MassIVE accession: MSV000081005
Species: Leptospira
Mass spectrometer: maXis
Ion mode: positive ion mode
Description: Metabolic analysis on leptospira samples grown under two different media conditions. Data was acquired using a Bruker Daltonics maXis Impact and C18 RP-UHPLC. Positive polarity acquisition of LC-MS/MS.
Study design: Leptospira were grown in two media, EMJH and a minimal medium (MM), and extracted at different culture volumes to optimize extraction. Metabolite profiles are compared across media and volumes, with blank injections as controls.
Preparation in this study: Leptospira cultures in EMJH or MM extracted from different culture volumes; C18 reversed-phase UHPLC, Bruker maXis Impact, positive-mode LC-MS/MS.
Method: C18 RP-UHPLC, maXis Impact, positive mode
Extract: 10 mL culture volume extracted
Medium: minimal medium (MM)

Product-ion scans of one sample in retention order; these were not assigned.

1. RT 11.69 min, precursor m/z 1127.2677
133.0856	393
283.2639	3567
284.2704	656
309.2805	10000
310.2825	2208
311.2920	477
657.4516	320
1095.7494	675
1096.2521	592
1124.2789	353
1124.7882	636
1125.2811	551
1125.7609	647
1127.2677	6978

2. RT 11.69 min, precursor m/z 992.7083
247.2461	319
265.2542	647
283.2651	4409
284.2691	688
309.2809	10000
310.2848	2152
311.2900	499
992.7157	392

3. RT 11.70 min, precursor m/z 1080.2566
133.0864	444
177.1138	317
265.2541	456
283.2656	3750
284.2691	842
309.2805	10000
310.2845	1989
311.2898	410
1076.2412	468
1080.2642	411

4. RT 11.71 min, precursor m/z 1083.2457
133.0872	416
283.2657	3284
284.2675	463
309.2808	10000
310.2841	2013
1051.7246	361
1080.2625	336
1080.7571	486
1081.2523	378
1081.7428	332
1083.2423	6367

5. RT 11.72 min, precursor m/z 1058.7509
133.0863	504
265.2531	496
283.2651	3606
284.2686	799
309.2809	10000
310.2834	1980
311.2916	402
1058.7505	488

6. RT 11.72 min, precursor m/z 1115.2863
133.0872	508
265.2569	398
283.2655	1179
309.2809	10000
310.2841	2045
311.2926	364
1113.7604	677
1115.2806	653

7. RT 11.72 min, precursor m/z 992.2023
133.0871	530
265.2545	378
283.2650	4143
284.2673	703
309.2814	10000
310.2845	1895
311.2926	441
988.1932	311
992.2036	308

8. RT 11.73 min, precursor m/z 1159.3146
133.0871	387
283.2651	637
307.2668	370
309.2805	10000
310.2836	1791
311.2906	491
353.3065	312
657.4538	353
1157.7899	359

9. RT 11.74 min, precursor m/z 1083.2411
133.0876	319
283.2650	3298
284.2685	706
309.2809	10000
310.2856	2048
311.2901	439
1052.2230	328
1080.2576	446
1080.7649	447
1081.2656	332
1081.7391	496
1083.2432	6504

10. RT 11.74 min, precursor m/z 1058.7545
133.0870	528
265.2529	514
283.2654	3960
284.2688	997
309.2805	10000
310.2848	2156
311.2907	409
1058.7542	400

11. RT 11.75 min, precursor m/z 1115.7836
89.0608	356
133.0867	515
265.2544	399
283.2647	814
309.2810	10000
310.2842	2050
311.2931	443
353.3046	305
1113.7542	726
1114.2645	771
1115.7812	520

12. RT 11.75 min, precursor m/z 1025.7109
133.0873	428
265.2542	679
283.2647	2283
284.2683	368
309.2808	10000
310.2839	2048
311.2880	301
1025.7053	913

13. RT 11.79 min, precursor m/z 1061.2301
133.0872	408
265.2536	428
283.2647	3552
284.2695	676
309.2808	10000
310.2842	2208
311.2917	468
1058.7449	389
1059.2476	337
1059.7159	385
1061.2297	7007

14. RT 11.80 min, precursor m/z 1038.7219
265.2547	339
283.2652	3433
284.2694	940
309.2810	10000
310.2842	2729
311.2896	415
1036.7321	635
1038.7166	6362

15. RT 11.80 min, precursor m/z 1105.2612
133.0862	392
265.2537	379
283.2661	3398
284.2701	814
309.2807	10000
310.2835	2325
569.4026	364
1073.7355	522
1074.2336	437
1102.2731	566
1102.7733	536
1103.2686	655
1103.7405	455
1105.2559	6724

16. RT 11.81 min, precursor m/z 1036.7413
133.0875	503
265.2531	481
283.2653	3843
284.2680	603
309.2807	10000
310.2843	2318
311.2906	387
1036.7427	487

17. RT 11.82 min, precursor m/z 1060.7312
133.0868	462
265.2547	380
283.2649	3525
284.2679	715
309.2809	10000
310.2849	2318
311.2897	451
1058.2451	390
1058.7504	423
1060.7294	6143

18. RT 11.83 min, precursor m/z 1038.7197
133.0871	329
265.2536	465
283.2657	3938
284.2699	513
309.2805	10000
310.2840	1980
311.2882	412
1036.2307	355
1036.7390	659
1038.7144	6548

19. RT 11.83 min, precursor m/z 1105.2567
133.0876	366
265.2564	392
283.2649	3386
284.2672	472
309.2807	10000
310.2842	2172
525.3754	303
1073.7365	371
1074.2393	498
1074.7373	361
1102.2629	585
1102.7780	655
1103.2699	541
1103.7509	876
1105.2540	7983

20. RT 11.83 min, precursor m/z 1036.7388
133.0868	405
265.2529	493
283.2648	3635
284.2689	594
309.2802	10000
310.2844	2488
311.2895	453
1036.7280	400

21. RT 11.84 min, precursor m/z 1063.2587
133.0869	323
283.2650	2052
284.2666	456
309.2809	7852
310.2833	2091
311.2891	393
1059.7336	361
1060.2242	339
1060.7268	7964
1061.2281	10000
1061.7300	6606

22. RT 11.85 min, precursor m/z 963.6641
133.0871	311
265.2530	705
283.2654	3254
284.2661	589
309.2811	10000
310.2852	1954
311.2914	554
959.6649	1287
960.1694	2527
960.6676	1888
961.1808	852
961.6677	576
963.6651	4023

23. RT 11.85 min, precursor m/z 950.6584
133.0856	374
177.1122	432
247.2464	464
265.2552	758
283.2306	548
283.2646	5371
284.2682	981
287.1497	339
309.2801	10000
310.2853	3411
311.2991	2198
525.2969	343
947.6639	450
948.6752	919
949.1541	646
950.6622	9229

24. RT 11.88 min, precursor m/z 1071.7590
133.0870	512
265.2549	359
283.2652	1234
309.2807	10000
310.2846	2527
311.2899	398
1069.7329	784
1070.2338	1110
1071.7555	625

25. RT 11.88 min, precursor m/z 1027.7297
265.2546	553
283.2652	1749
284.2684	341
309.2807	10000
310.2836	2202
311.2903	429
1025.7084	1584
1026.2084	1938
1027.7271	522

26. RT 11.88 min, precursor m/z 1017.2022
133.0863	378
265.2551	510
283.2650	3142
284.2690	618
309.2814	10000
310.2847	2017
1014.2194	405
1014.7290	455
1015.2151	404
1017.2037	7070

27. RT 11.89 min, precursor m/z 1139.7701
133.0863	643
265.2531	323
283.2640	857
309.2811	10000
310.2841	2454
311.2916	417
353.3071	356
1135.7792	342
1136.2810	705
1136.7736	619
1137.2902	817
1137.8021	835
1139.7766	6997

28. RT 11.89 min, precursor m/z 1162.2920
133.0871	329
265.2544	356
283.2637	650
309.2811	10000
310.2835	2323
311.2917	622
353.3064	359
1158.7894	529
1159.3000	607
1159.8062	604
1160.3162	560
1160.7906	708
1162.2902	9121

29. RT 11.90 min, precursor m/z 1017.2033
133.0878	345
265.2532	557
283.2652	3540
284.2687	662
309.2810	10000
310.2842	2412
1014.2233	371
1014.7271	533
1015.6921	400
1017.2047	7007

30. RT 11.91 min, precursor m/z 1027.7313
133.0865	316
265.2545	513
283.2656	1633
284.2698	310
309.2809	10000
310.2846	2281
311.2891	360
1025.7074	1549
1026.2094	1793
1027.7251	609

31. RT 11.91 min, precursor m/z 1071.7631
133.0872	377
265.2553	516
283.2656	1002
309.2812	10000
310.2840	2245
311.2894	434
1069.7302	1000
1070.2366	1140
1071.7551	711

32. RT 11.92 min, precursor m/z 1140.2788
133.0867	527
265.2547	535
283.2650	922
309.2805	10000
310.2850	2194
311.2897	474
1136.2803	473
1136.7792	412
1137.2916	728
1137.7983	577
1138.2944	657
1138.7753	756
1140.2764	8726

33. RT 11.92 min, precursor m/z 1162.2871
133.0865	512
265.2567	378
283.2648	471
309.2810	10000
310.2850	2175
311.2927	598
1158.2943	315
1158.7883	367
1159.3049	737
1159.8177	709
1160.3157	591
1162.2922	8862

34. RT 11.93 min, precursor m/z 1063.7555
283.2660	1511
284.2696	312
309.2813	8286
310.2851	2013
311.2939	433
1030.2146	533
1060.2242	416
1060.7292	8179
1061.2317	10000
1061.7312	6836
1062.2307	3352

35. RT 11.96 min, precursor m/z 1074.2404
133.0874	364
265.2544	499
283.2659	1127
309.2807	10000
310.2849	1993
311.2884	340
569.4030	305
1070.2351	468
1070.7327	804
1071.2507	895
1071.7532	904
1072.2542	496
1074.2372	8403

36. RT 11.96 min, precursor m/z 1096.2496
265.2541	480
283.2653	928
309.2807	10000
310.2838	2246
311.2893	308
569.4037	353
1092.2434	463
1092.7476	830
1093.2616	852
1093.7692	829
1094.2717	659
1096.2511	8535

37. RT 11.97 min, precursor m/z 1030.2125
265.2553	604
283.2653	1559
309.2809	10000
310.2842	2430
311.2902	374
1026.2085	803
1026.7130	1026
1027.2203	948
1027.7234	735
1028.2378	405
1030.2114	7568

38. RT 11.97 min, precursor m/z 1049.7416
265.2554	601
283.2654	1307
284.2692	301
309.2811	10000
310.2840	2012
1047.7203	1050
1048.2230	1165
1049.7404	641

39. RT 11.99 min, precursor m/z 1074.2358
133.0867	342
265.2552	596
283.2659	1169
309.2806	10000
310.2833	2202
311.2903	307
1070.2355	465
1070.7361	657
1071.2479	908
1071.7578	858
1072.2615	625
1074.2379	7612

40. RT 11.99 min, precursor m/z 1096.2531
265.2556	439
283.2658	1005
309.2810	10000
310.2852	2252
311.2901	377
569.4055	310
1092.2488	499
1092.7495	647
1093.2617	729
1093.7668	889
1094.2732	630
1096.2502	7949

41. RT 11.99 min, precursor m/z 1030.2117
265.2556	690
283.2656	1505
309.2810	10000
310.2844	2162
311.2888	305
1026.2050	741
1026.7068	909
1027.2212	840
1027.7275	685
1028.2278	483
1030.2108	7456

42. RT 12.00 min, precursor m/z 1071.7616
133.0876	417
265.2538	488
283.2648	900
309.2808	10000
310.2839	2001
311.2899	395
1069.7324	763
1070.2346	783
1071.7588	572

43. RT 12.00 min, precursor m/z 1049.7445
133.0873	402
265.2543	504
283.2657	1228
309.2807	10000
310.2841	2164
311.2896	358
1047.7177	897
1048.2231	1119
1049.7407	642

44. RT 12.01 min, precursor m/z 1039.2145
133.0870	325
265.2555	461
283.2657	3174
284.2695	595
309.2810	10000
310.2839	2062
311.2931	343
1036.2269	312
1036.7321	515
1037.2332	433
1039.2166	6387

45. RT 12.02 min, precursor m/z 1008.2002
265.2546	696
283.2650	1838
284.2686	359
309.2806	10000
310.2839	2207
1004.1980	924
1004.6957	1179
1005.2093	667
1005.7104	651
1006.2168	420
1008.1987	6841

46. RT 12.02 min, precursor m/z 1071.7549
133.0865	429
265.2544	485
283.2650	970
309.2808	10000
310.2839	2085
311.2908	431
1069.7325	746
1070.2343	862
1071.7572	661

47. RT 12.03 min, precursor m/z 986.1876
133.0861	352
265.2545	915
283.2651	1921
284.2674	402
309.2806	10000
310.2847	2130
311.2910	377
982.1821	1349
982.6860	1367
983.1954	807
983.6918	627
984.6821	320
986.1839	6670

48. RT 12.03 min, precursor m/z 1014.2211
133.0872	386
265.2544	565
283.2648	3877
284.2685	666
309.2807	10000
310.2835	1914
311.2878	312
1014.2215	428

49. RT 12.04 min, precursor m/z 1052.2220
133.0864	302
265.2559	536
283.2652	1296
309.2806	10000
310.2838	2350
1048.2219	500
1048.7244	765
1049.2357	931
1049.7406	789
1050.2399	492
1052.2236	7168

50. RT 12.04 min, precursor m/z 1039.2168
133.0871	362
265.2531	475
283.2649	3284
284.2677	584
309.2807	10000
310.2846	2128
311.2896	462
1008.1960	302
1036.2380	469
1036.7382	622
1037.2352	408
1037.7145	324
1039.2170	7061

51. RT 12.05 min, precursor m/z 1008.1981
265.2551	635
283.2652	1953
284.2709	334
309.2810	10000
310.2849	2313
311.2882	359
1004.1987	933
1004.6982	1041
1005.2068	795
1005.7101	544
1006.2179	366
1008.1991	7271

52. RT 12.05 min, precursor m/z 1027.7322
133.0872	392
265.2548	560
283.2650	1343
284.2680	302
309.2808	10000
310.2842	2013
311.2876	301
1025.7036	1176
1026.2085	1459
1027.7251	556

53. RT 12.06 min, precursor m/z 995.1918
265.2531	540
283.2661	3967
284.2702	721
309.2808	10000
310.2849	2329
311.2890	377
992.7069	523
993.2141	414
995.1902	7139

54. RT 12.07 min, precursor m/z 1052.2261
265.2537	566
283.2653	1212
309.2806	10000
310.2840	2253
311.2892	358
1048.2228	488
1048.7260	660
1049.2385	729
1049.7439	719
1050.2465	502
1052.2241	7124

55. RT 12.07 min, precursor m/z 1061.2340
133.0877	380
265.2552	383
283.2653	3479
284.2681	663
309.2812	10000
310.2842	2150
311.2920	327
1029.7086	360
1030.2119	443
1058.2471	535
1058.7504	665
1059.2489	501
1061.2297	6362

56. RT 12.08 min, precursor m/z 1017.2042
133.0872	393
265.2534	534
283.2654	3955
284.2687	608
309.2810	10000
310.2849	2163
986.1791	320
1014.2222	421
1014.7223	533
1015.2213	368
1017.2032	7173

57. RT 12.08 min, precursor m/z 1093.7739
133.0868	424
265.2551	435
283.2650	913
309.2806	10000
310.2844	2009
311.2898	384
1091.7418	598
1092.2490	729
1093.7661	784

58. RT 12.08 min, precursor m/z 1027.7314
133.0871	413
265.2544	583
283.2656	1368
284.2693	362
309.2809	10000
310.2841	2240
311.2888	317
1025.7057	1190
1026.2096	1489
1027.7255	630

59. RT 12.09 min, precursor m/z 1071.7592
133.0869	369
265.2552	511
283.2648	925
309.2808	10000
310.2843	2263
311.2906	342
1069.7339	621
1070.2356	738
1071.7557	767

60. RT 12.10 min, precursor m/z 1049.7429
133.0868	390
265.2542	504
283.2648	944
309.2808	10000
310.2841	2125
311.2900	395
1047.7175	804
1048.2220	806
1049.7399	744

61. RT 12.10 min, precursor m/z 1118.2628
133.0872	393
265.2553	417
283.2648	840
309.2805	10000
310.2841	2207
311.2908	464
1114.7614	493
1115.2765	865
1115.7828	920
1116.2836	739
1118.2629	6646

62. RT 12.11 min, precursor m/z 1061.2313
133.0868	433
265.2541	448
283.2651	3762
284.2686	778
309.2806	10000
310.2837	2111
311.2905	432
1029.7091	441
1030.2081	603
1030.7140	379
1058.2476	576
1058.7484	673
1059.2504	536
1061.2291	6797

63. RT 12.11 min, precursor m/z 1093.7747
133.0868	338
265.2542	438
283.2650	776
309.2805	10000
310.2843	1967
311.2911	359
1061.2299	316
1091.7449	542
1092.2482	641
1093.7677	864
